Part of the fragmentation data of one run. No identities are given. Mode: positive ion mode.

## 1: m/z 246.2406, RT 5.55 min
#m/z,Abundance %
246.2430,100
228.2243,13
189.0774,11
205.9997,9
158.0440,8
85.1027,7
202.2116,7
227.9393,7
229.1890,7
193.0078,6
194.9949,6
237.0449,6
237.9610,6
156.1466,6
168.9655,6
175.1056,5
218.8683,5
229.1471,5
223.0066,5
153.0066,4
218.0080,4
243.0110,3

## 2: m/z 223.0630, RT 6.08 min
#m/z,Abundance %
223.0625,100
165.0813,16
151.0578,14
181.1125,12
183.1245,12
160.9803,11
186.0705,11
149.0057,9
176.9801,9
199.9901,9
190.1512,9
137.0417,8
176.0259,8
193.9294,8
168.9593,8
209.0047,8
194.1191,8
202.9469,8
187.1171,7
88.9534,7
197.0365,7
151.9754,6

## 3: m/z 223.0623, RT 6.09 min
#m/z,Abundance %
223.0645,100
207.0297,14
219.9562,10
214.0187,9
154.9828,8
185.0740,8
199.9930,8
204.0773,8
165.0103,7
187.0314,7
200.9761,7
142.9814,6
178.0183,6
182.9563,6
203.9960,6
221.0060,6
176.9810,6
127.0030,6
113.0577,6
216.2474,6
105.0364,5
177.1127,5

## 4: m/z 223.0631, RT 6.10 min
#m/z,Abundance %
223.0628,100
207.0302,40
204.0046,27
199.9879,25
146.0327,24
171.0125,20
176.0355,20
174.1076,18
141.9527,16
201.0013,16
111.9858,16
194.0030,16
198.9590,16
160.9542,15
178.9600,15
185.1173,15
166.0930,14
156.9922,14
209.0197,14
105.0345,13
121.9918,11
220.0241,11

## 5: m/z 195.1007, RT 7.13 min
#m/z,Abundance %
167.0707,100
195.1020,56
149.0601,32
182.1236,15
171.0033,15
160.0925,13
150.0574,13
112.0259,12
144.9949,12
177.9847,11
89.9600,9
181.0451,9
95.0435,8
135.0432,8
177.1007,7
190.0287,7
193.0380,7
149.0387,6
176.9877,6
191.9802,6
154.9454,5

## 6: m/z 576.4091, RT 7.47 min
#m/z,Abundance %
576.4163,100
559.3812,40
277.2137,26
121.0664,23
221.1488,16
165.0903,15
133.0811,15
287.1325,13
188.1191,12
560.3983,11
564.6483,11
231.1734,10
131.0744,10
265.1277,9
446.9271,9
532.6885,9
177.0983,9
550.0676,9
265.1966,8
177.1343,8
496.8843,8
227.1256,7

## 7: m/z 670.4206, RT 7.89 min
#m/z,Abundance %
670.4228,100
169.0847,12
667.4285,10
287.1479,8
171.0560,7
467.9641,7
598.3062,7
262.1046,6
460.0245,6
578.3656,6
246.9431,6
532.2734,6
393.9279,5
419.2254,5
420.0985,5
631.0706,5
420.2302,5
553.3054,5
243.1302,5
486.8734,5
667.2455,5
389.1676,5

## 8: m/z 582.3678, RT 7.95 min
#m/z,Abundance %
582.3710,100
477.9178,5
533.5197,5
370.8576,4
558.4821,4
360.9431,4
562.3793,4
494.8228,4
173.0391,4
89.0604,3
532.9647,3
287.1480,3
347.1718,3
360.1012,3
244.1209,3
252.9031,3
575.4225,3
580.2031,3
215.0898,3
416.7807,2
469.2344,2
353.1794,2

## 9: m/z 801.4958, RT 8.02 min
#m/z,Abundance %
801.5030,100
278.2179,7
381.1961,6
797.5294,6
798.0324,6
89.0581,5
567.2935,5
391.2129,5
798.5393,5
524.0128,5
229.1001,4
524.8285,4
611.0805,4
165.0986,4
276.9346,4
428.1584,4
479.2715,4
134.0912,4
360.4207,4
536.9933,4
579.1219,4
150.0688,4

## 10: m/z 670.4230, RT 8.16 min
#m/z,Abundance %
670.4212,100
215.0860,11
667.3956,7
597.3420,5
331.1729,5
597.3132,5
344.8396,5
155.0701,5
199.0926,5
287.1438,5
243.0664,5
667.4640,5
183.0976,4
139.0703,4
611.3492,4
202.0813,4
347.1647,4
209.0927,4
601.8760,4
183.9490,3
185.0761,3
596.9697,3

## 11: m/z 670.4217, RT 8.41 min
#m/z,Abundance %
670.4203,100
243.1205,7
419.2282,6
489.8645,4
597.3290,3
155.0625,3
223.0502,3
89.0612,3
170.0963,3
199.0900,3
651.4662,3
303.1821,3
398.3574,3
338.9066,2
463.2492,2
463.2926,2
232.0895,2
432.2880,2
350.1483,2
371.1426,2
396.9120,2
525.2386,2

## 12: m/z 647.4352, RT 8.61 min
#m/z,Abundance %
133.0854,100
89.0589,98
177.1082,63
233.1939,59
165.0894,37
277.2163,37
219.1232,34
217.1660,28
221.1458,28
603.4069,26
491.2751,24
147.0782,23
259.2181,22
410.9993,22
456.3304,21
403.2198,20
353.2228,20
131.0643,19
535.3128,19
117.0888,18
265.1740,18
397.2377,18

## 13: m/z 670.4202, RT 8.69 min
#m/z,Abundance %
670.4213,100
667.4666,4
243.1199,4
419.2257,3
262.0973,3
435.2184,3
155.0661,2
232.0915,2
597.3257,2
171.0632,2
623.7222,2
259.7954,2
581.4053,2
121.0704,2
331.1706,2
347.1588,2
315.1842,2
650.4380,2
215.1202,2
290.1228,2
667.3930,2
217.0946,2

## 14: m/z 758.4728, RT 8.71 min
#m/z,Abundance %
758.4747,100
685.3734,12
754.5177,10
523.2657,8
331.1691,5
507.2717,5
288.1447,5
287.1449,4
435.2222,4
259.1077,3
275.8973,3
127.0374,3
257.1375,3
479.2509,3
199.0931,3
188.0633,3
200.0957,3
628.1989,3
297.1712,3
232.0941,3
736.1118,3
243.1236,3

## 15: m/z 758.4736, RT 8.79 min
#m/z,Abundance %
758.4724,100
199.0941,7
435.2293,6
387.8401,6
754.5273,5
178.1034,5
200.1012,5
481.2265,5
227.1275,5
507.2763,5
176.9171,4
185.0798,4
230.1160,4
303.1366,4
144.9359,4
287.1366,4
155.0605,4
387.8975,4
359.8029,3
299.1607,3
391.1842,3
601.4874,3

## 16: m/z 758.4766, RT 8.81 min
#m/z,Abundance %
758.4767,100
127.0324,6
754.5327,5
262.0969,4
377.1192,4
736.9775,4
755.5337,4
156.0777,4
264.9201,4
686.3967,4
419.2314,3
503.8427,3
376.1743,3
159.0959,3
315.1718,3
246.1039,3
756.6019,3
171.0646,3
228.9257,3
243.1228,3
552.4561,3
643.0808,3

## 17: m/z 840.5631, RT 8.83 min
#m/z,Abundance %
840.5634,100
133.0812,25
177.1154,25
233.1863,16
150.0657,14
670.8168,13
804.9313,13
746.8112,12
299.0421,10
385.0166,10
525.0535,10
365.2710,10
501.8320,10
796.9855,9
89.0454,9
627.7921,9
147.0779,8
89.0587,8
261.0295,8
799.1253,8
316.9405,7
423.8867,7

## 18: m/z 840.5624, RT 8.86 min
#m/z,Abundance %
840.5684,100
823.5255,19
133.0845,18
89.0577,17
177.1075,9
445.8758,9
277.2152,9
656.3758,7
245.0928,7
435.2246,7
527.8249,7
135.0770,6
175.0958,6
422.9308,6
507.2840,6
85.0303,6
131.0717,6
805.4965,6
827.7117,6
121.0574,6
234.1922,6
473.8025,6

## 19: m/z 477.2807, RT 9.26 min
#m/z,Abundance %
477.2823,100
475.2701,12
211.1204,10
139.0424,8
475.3007,8
276.9532,7
199.0923,6
160.9669,6
303.1174,6
233.1301,5
133.0848,5
411.7329,5
396.0794,5
475.7747,5
276.1582,4
292.9016,4
131.9750,4
414.7241,4
263.1560,3
171.0333,3
474.3423,3

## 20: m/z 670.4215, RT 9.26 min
#m/z,Abundance %
670.4205,100
331.1665,7
391.1917,4
419.2263,4
668.0447,4
219.0780,3
667.4337,3
202.0801,3
435.2151,3
597.3332,3
271.1643,2
186.0879,2
127.0384,2
257.1444,2
232.0918,2
614.0862,2
155.0697,2
303.1345,2
315.1794,2
666.3209,2
264.1140,2
556.7418,2

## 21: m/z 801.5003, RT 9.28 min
#m/z,Abundance %
801.5037,100
797.5546,10
463.2512,6
567.2831,4
91.0524,3
465.2328,3
798.5372,3
779.5043,3
216.0979,3
133.0825,3
315.1769,3
707.4556,3
190.1261,3
277.2221,3
431.2270,3
390.8503,2
730.3997,2
552.2971,2
636.2925,2
134.0845,2
340.9642,2
464.2535,2

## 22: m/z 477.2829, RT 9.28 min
#m/z,Abundance %
477.2786,100
411.2310,25
305.9567,14
467.3293,13
191.1276,12
388.4553,12
244.0302,11
210.1187,10
456.0864,8
268.8749,8
468.8071,8
188.1068,7
362.2090,7
474.3649,7
301.1094,6
420.2416,6
113.1331,6
228.0882,5

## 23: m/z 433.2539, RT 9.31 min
#m/z,Abundance %
433.2596,100
337.0924,10
423.2608,9
367.1887,9
329.8951,9
395.2836,8
297.9275,7
266.0404,7
299.1688,7
224.9588,7
337.2177,6
133.0893,6
89.0579,6
260.9310,5
278.9526,5
201.0703,5
387.7337,5
398.0647,5
260.1373,5
431.2504,4
420.8478,4
427.2247,4

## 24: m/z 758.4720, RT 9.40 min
#m/z,Abundance %
758.4730,100
199.0949,6
685.3853,5
755.5172,5
156.0812,3
262.1033,3
277.9262,3
355.0701,3
419.2186,3
478.2921,3
694.6970,3
246.1021,3
223.1006,3
315.1783,3
80.9510,3
192.1128,3
435.2122,3
523.2615,3
739.4954,3
347.1617,2
755.5665,2
526.2689,2

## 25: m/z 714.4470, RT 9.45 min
#m/z,Abundance %
714.4499,100
375.2014,5
710.5073,5
641.3578,5
243.1132,4
391.1939,4
619.0073,4
215.0907,4
171.0571,4
331.1622,4
332.1900,3
218.0784,3
463.2511,3
710.8763,3
435.2142,3
310.9396,3
712.6757,3
711.4780,3
87.0513,3
199.0946,3
675.3685,3
359.2148,2

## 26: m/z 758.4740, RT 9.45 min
#m/z,Abundance %
758.4700,100
171.0703,9
216.0980,7
188.0580,7
447.2679,5
246.1063,5
404.8462,5
425.3426,5
435.2208,4
685.3549,4
215.0976,4
148.0848,4
431.0899,4
610.9022,4
234.2028,4
419.2251,4
755.5283,4
347.1653,4
596.1886,4
257.0317,4
264.1198,4
331.1693,4

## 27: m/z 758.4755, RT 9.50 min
#m/z,Abundance %
758.4754,100
155.0694,6
247.1350,5
331.1758,4
463.2491,4
277.2265,4
330.9314,4
718.9852,4
121.0933,3
271.1455,3
305.1176,3
327.1717,3
265.1565,3
523.2748,3
183.0993,3
232.0840,3
246.1115,3
372.8632,3
454.3097,3
697.0812,3
227.1221,3
434.8622,3

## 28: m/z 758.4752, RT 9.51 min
#m/z,Abundance %
758.4750,100
419.2274,10
754.5461,9
507.2792,7
236.8694,5
243.1256,5
182.9486,5
360.9211,5
133.0897,4
512.8064,4
755.0610,4
755.5166,4
218.1303,4
468.2165,4
634.0931,4
141.0549,4
331.1699,4
395.9358,4
506.8273,4
247.2215,4
301.1543,4
736.0306,4

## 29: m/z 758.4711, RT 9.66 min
#m/z,Abundance %
758.4714,100
727.9713,5
496.9258,5
243.1191,5
685.3903,5
754.5286,5
419.2374,4
218.0761,4
287.1634,4
523.2521,4
157.0800,4
178.1144,4
188.0290,4
301.0583,4
711.7014,4
229.0390,3
273.1298,3
357.0780,3
359.7701,3
316.1856,3
375.2025,3
390.6527,3

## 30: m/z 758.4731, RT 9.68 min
#m/z,Abundance %
758.4767,100
507.2653,10
754.5172,8
331.1633,6
202.0767,5
391.1927,5
177.1118,5
656.9268,5
685.3727,5
243.1150,4
244.1292,4
127.0354,4
215.0998,4
310.1775,4
183.0890,4
287.1446,4
315.1899,4
754.4772,4
551.2946,3
558.1388,3
716.0615,3
755.4101,3

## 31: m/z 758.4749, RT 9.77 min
#m/z,Abundance %
758.4748,100
754.5162,8
507.2822,8
435.2130,6
685.3824,5
755.5287,5
268.9877,5
404.2378,4
661.7595,4
155.0587,4
477.2213,4
552.3096,4
294.9239,4
239.0909,4
271.1587,4
303.1404,4
463.2272,4
288.1542,3
200.0840,3
331.1744,3
375.2213,3
163.1113,3

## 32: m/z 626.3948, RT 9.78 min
#m/z,Abundance %
626.3958,100
127.0444,8
375.1957,5
271.1544,4
243.1225,3
391.1972,3
315.1716,3
553.3021,3
199.0871,3
618.4349,2
155.0199,2
201.0749,2
288.9342,2
155.0682,2
315.2002,2
376.1929,2
411.9063,2
121.0709,2
332.1761,2
372.1049,2
215.0989,2
619.8952,2

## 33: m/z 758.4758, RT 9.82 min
#m/z,Abundance %
758.4750,100
754.5110,7
755.5135,6
257.1374,5
199.0930,5
347.1823,4
507.2662,4
204.0614,4
213.1045,4
168.0345,4
273.1232,3
480.2325,3
756.5289,3
444.8607,3
548.7720,3
224.9723,3
672.2257,3
287.1464,3
232.0875,3
133.0861,3
422.2398,3
155.0735,3

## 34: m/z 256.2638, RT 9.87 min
#m/z,Abundance %
256.2634,100
215.1442,12
130.1202,9
203.0267,7

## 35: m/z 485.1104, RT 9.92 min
#m/z,Abundance %
485.1094,100
471.3340,54
133.0887,25
121.0639,20
233.1853,19
301.0584,12
359.2032,12
321.2372,11
277.2092,11
165.0883,10
195.0052,10
178.1064,9
377.0627,9
135.0812,9
231.1714,7
226.0351,6
304.9561,6
420.2115,6
230.2499,6
371.2238,6
253.1402,5
299.0751,5

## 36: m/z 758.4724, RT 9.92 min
#m/z,Abundance %
758.4677,100
523.2620,14
347.1694,9
287.1445,8
507.2754,7
166.1012,7
274.9846,6
663.8408,6
754.5256,6
277.2048,6
420.2399,6
489.0434,6
215.0884,5
331.1786,5
121.0652,5
243.1196,5
685.3325,5
169.0814,5
376.2023,5
756.5800,5
672.3618,4
419.1602,4

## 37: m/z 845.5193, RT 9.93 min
#m/z,Abundance %
845.5207,100
841.5705,12
165.0897,12
824.5138,10
308.1824,8
279.2348,7
712.6653,7
809.0468,7
301.1548,6
277.2210,6
808.0209,6
202.0805,6
639.5240,6
507.2877,6
115.9593,5
380.7302,5
773.4597,5
171.0561,5
369.8603,5
431.9246,5
619.7520,5
808.9875,5

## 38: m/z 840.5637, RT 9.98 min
#m/z,Abundance %
840.5625,100
277.2148,17
405.4218,14
266.9904,12
131.0633,12
87.0438,11
89.0575,11
201.1043,11
401.2471,11
435.2429,11
612.5318,11
203.0571,10
209.1227,10
233.1893,10
579.4063,9
773.4343,9
823.5496,9
91.0532,8
228.1531,8
235.1304,8
673.7020,8
789.4314,8

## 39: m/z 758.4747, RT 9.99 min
#m/z,Abundance %
758.4735,100
435.2177,7
754.5152,6
243.1120,5
199.1035,5
391.1904,5
171.0590,4
188.0569,4
480.2636,4
347.1665,4
543.9471,4
202.0968,4
218.0695,3
245.1313,3
507.2907,3
645.3119,3
259.1134,3
246.1134,3
495.1758,3
508.2984,3
576.3018,3
737.4731,3

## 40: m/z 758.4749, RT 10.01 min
#m/z,Abundance %
758.4734,100
287.1482,12
243.1243,4
419.2266,4
756.7673,4
221.1220,4
329.9005,3
361.2309,3
463.2406,3
215.0829,3
634.7211,3
115.0350,3
244.8926,3
715.1830,3
260.1238,3
754.5568,3
755.5255,3
503.1107,3
359.0468,3
700.3801,3
139.0840,3
481.1909,2

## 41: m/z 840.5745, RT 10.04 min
#m/z,Abundance %
840.5624,100
823.5389,18
233.1917,17
89.0570,16
177.1250,12
234.1874,12
420.2275,12
115.0345,12
825.4827,12
135.1246,11
199.0835,10
264.9275,10
781.2276,10
237.1377,9
830.2317,9
811.7562,9
158.9837,9
175.1373,9
272.0476,9
802.0266,9
335.8458,8
263.1423,8

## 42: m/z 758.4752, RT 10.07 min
#m/z,Abundance %
758.4739,100
753.5126,8
754.5262,7
752.5101,7
215.0896,4
507.2683,4
708.4910,3
199.0927,3
524.2789,3
391.1956,3
755.5272,3
479.2363,3
303.1443,3
287.1447,2
243.1241,2
610.8093,2
299.1655,2
713.4430,2
227.1228,2
523.2767,2
164.9903,2
225.0454,2

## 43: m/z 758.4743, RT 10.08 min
#m/z,Abundance %
758.4717,100
754.5269,10
271.1484,9
215.0851,8
186.0864,6
127.0382,5
177.1107,4
178.1336,4
435.2274,4
554.3138,4
685.3605,4
745.5720,4
185.0759,4
243.1255,4
107.0499,4
177.0432,4
709.4824,4
675.2858,3
747.5139,3
246.1055,3
503.1056,3
685.6877,3

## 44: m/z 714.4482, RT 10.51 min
#m/z,Abundance %
714.4439,100
375.2036,6
315.1774,5
436.2252,4
199.0983,4
463.2511,4
465.2544,3
276.1183,3
712.4963,3
711.4870,2
287.1462,2
260.1262,2
711.8032,2
347.1614,2
479.2451,2
203.0764,2
87.0423,2
215.0902,2
641.3464,2
119.0728,2
217.0710,2
316.1845,2

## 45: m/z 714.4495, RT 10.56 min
#m/z,Abundance %
714.4492,100
243.1209,8
711.4965,4
641.3478,4
463.2661,3
380.9217,3
602.3358,3
303.1432,2
89.0620,2
183.0994,2
323.2483,2
318.7658,2
348.1661,2
111.0390,2
156.0708,2
623.8687,2
246.1123,2
391.1307,2
199.0903,2
277.2163,2
375.1943,2
642.3550,2

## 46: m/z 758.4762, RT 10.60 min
#m/z,Abundance %
758.4711,100
155.0681,8
199.0901,6
331.1753,5
271.1553,5
185.0770,5
347.1710,4
685.3685,4
419.2238,4
285.2595,4
133.0917,4
714.9589,4
754.5690,4
507.2900,3
375.1931,3
755.4688,3
214.1161,3
524.2859,3
391.1905,3
755.1729,3
442.9897,3
754.5076,3

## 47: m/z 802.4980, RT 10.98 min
#m/z,Abundance %
802.5000,100
331.1802,6
287.1432,4
260.2191,4
729.4099,4
235.1969,4
375.1891,4
754.7477,4
799.5428,4
304.1618,4
229.1030,3
265.1110,3
798.5458,3
211.8616,3
383.2845,3
552.3111,3
199.0955,3
784.5266,3
798.4915,3
177.1079,3
233.1903,3
473.2194,3

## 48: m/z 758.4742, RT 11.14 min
#m/z,Abundance %
758.4758,100
287.1413,6
243.1225,5
507.2813,4
755.5196,4
754.5089,4
523.2656,4
685.3781,3
273.1243,3
331.1686,2
375.2004,2
199.0917,2
277.2159,2
669.6923,2
301.1792,2
713.4542,2
754.9428,2
262.1018,2
348.1620,2
123.0805,2
216.0872,2
479.2495,2

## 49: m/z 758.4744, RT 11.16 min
#m/z,Abundance %
758.4781,100
754.4856,4
699.3907,4
754.5312,4
287.1471,4
685.3997,3
419.2261,3
185.0780,3
391.1925,3
331.1717,3
666.0694,3
390.8091,2
447.2522,2
375.2044,2
507.2766,2
686.4039,2
420.2311,2
188.0666,2
165.0927,2
301.1608,2
303.1418,2
535.9515,2

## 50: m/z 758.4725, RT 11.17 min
#m/z,Abundance %
758.4726,100
754.5256,5
215.0818,5
199.0927,4
331.1695,4
232.0915,4
755.5333,3
273.1281,3
278.2262,3
279.1616,3
523.2723,3
134.0901,3
155.0511,3
188.0729,2
686.3759,2
303.1397,2
359.2035,2
645.3392,2
506.1199,2
133.0831,2
240.1021,2
185.1161,2

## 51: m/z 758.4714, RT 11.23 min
#m/z,Abundance %
758.4719,100
331.1764,4
754.5102,4
183.1029,4
419.2232,4
155.0723,3
755.5134,3
243.1195,3
172.0723,3
171.0646,3
479.2471,3
299.0634,3
95.0421,2
685.3620,2
213.1338,2
435.2296,2
128.0499,2
199.0905,2
645.3742,2
215.0959,2
685.4004,2
438.9631,2

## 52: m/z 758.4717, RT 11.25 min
#m/z,Abundance %
758.4720,100
754.5187,7
315.1779,4
287.1408,4
507.2777,4
331.1679,3
685.3606,3
347.1609,3
419.2252,3
755.5165,3
246.1073,3
245.0953,2
243.1192,2
216.0975,2
232.0912,2
756.9554,2
171.0634,2
271.1504,2
686.3557,2
127.0379,2
650.3558,2
420.2195,2

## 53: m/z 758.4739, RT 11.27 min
#m/z,Abundance %
758.4759,100
754.5187,5
756.9610,5
685.3773,5
419.2217,3
199.0890,3
331.1524,2
244.1228,2
273.1259,2
316.1765,2
436.2238,2
756.5996,2
391.1918,2
119.0890,2
375.1919,2
668.4287,2
131.0873,2
188.0659,2
216.0981,2
347.1649,2
479.2474,2
261.0960,2

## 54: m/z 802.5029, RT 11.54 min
#m/z,Abundance %
802.4951,100
798.5670,9
287.1451,8
567.2960,7
199.0912,6
799.5565,6
479.2371,5
158.0523,5
669.4111,5
568.2960,4
729.4016,4
463.2384,4
729.3694,4
216.0859,3
216.1059,3
278.2289,3
553.3107,3
215.0836,3
202.0854,3
292.0385,3
800.5724,3
87.0419,3

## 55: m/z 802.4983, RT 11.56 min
#m/z,Abundance %
802.4995,100
798.5615,8
243.1126,6
271.1500,6
551.3029,5
567.2957,5
799.4744,4
199.0906,4
375.1876,4
234.1912,3
507.2820,3
117.1028,3
193.1284,3
303.1383,3
799.5557,3
463.2447,3
259.0994,2
799.3002,2
80.9451,2
218.0804,2
127.0348,2
150.9558,2

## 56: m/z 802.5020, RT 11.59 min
#m/z,Abundance %
802.5028,100
199.0936,6
215.0915,6
185.0763,6
463.2534,6
479.2455,5
551.3019,5
331.1735,4
315.1853,4
507.2998,4
287.1459,4
375.1975,3
689.3729,3
258.1444,3
171.0562,3
786.9765,3
210.9953,3
234.0984,3
276.1154,2
306.1291,2
345.1721,2
261.0996,2

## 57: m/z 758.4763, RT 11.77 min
#m/z,Abundance %
758.4734,100
754.5204,5
685.3745,4
215.0903,4
755.5259,4
507.2724,4
216.9257,3
331.1627,3
141.0517,3
213.1081,3
243.1328,2
259.1093,2
479.2403,2
463.2513,2
227.1172,2
216.0988,2
305.1450,2
435.2268,2
287.1398,2
348.1725,2
185.8974,2
127.0362,2

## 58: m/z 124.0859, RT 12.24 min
#m/z,Abundance %
124.0885,100
123.0904,11
123.1036,10
124.0372,7

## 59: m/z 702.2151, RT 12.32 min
#m/z,Abundance %
299.0627,100
371.1014,90
355.0704,71
445.1209,64
285.0088,54
223.0688,52
207.0333,51
359.0283,47
447.1154,45
446.1235,43
225.0385,41
429.0909,40
300.0576,33
372.1076,30
297.0827,30
281.0523,27
266.9992,23
286.0023,23
698.4308,22
356.0695,21
227.0224,20
268.9734,19

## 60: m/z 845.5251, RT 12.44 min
#m/z,Abundance %
845.5250,100
841.5845,9
842.5670,5
807.9828,5
713.4414,5
177.1097,4
227.1968,4
419.2207,4
152.9605,3
233.1907,3
714.4548,3
278.2065,3
340.7961,3
478.2979,3
757.4738,3
257.1340,2
332.1905,2
239.1382,2
137.0973,2
171.0602,2
232.0901,2
285.8158,2

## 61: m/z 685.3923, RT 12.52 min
#m/z,Abundance %
685.3980,100
683.3972,26
683.4364,8
625.4167,6
357.0593,4
429.0906,4
600.7993,4
213.1357,3
319.1261,3
378.8284,3
677.6995,3
542.8613,3
621.5746,3
277.1306,3
446.7159,3
683.3119,3
362.0241,2
626.4028,2
572.8419,2
303.1436,2
345.1755,2
478.2835,2

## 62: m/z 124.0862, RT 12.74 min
#m/z,Abundance %
124.0867,100
107.0507,6

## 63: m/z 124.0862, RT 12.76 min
#m/z,Abundance %
124.0871,100
115.9660,5

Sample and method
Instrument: maXis 4G
Run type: blank
Dataset: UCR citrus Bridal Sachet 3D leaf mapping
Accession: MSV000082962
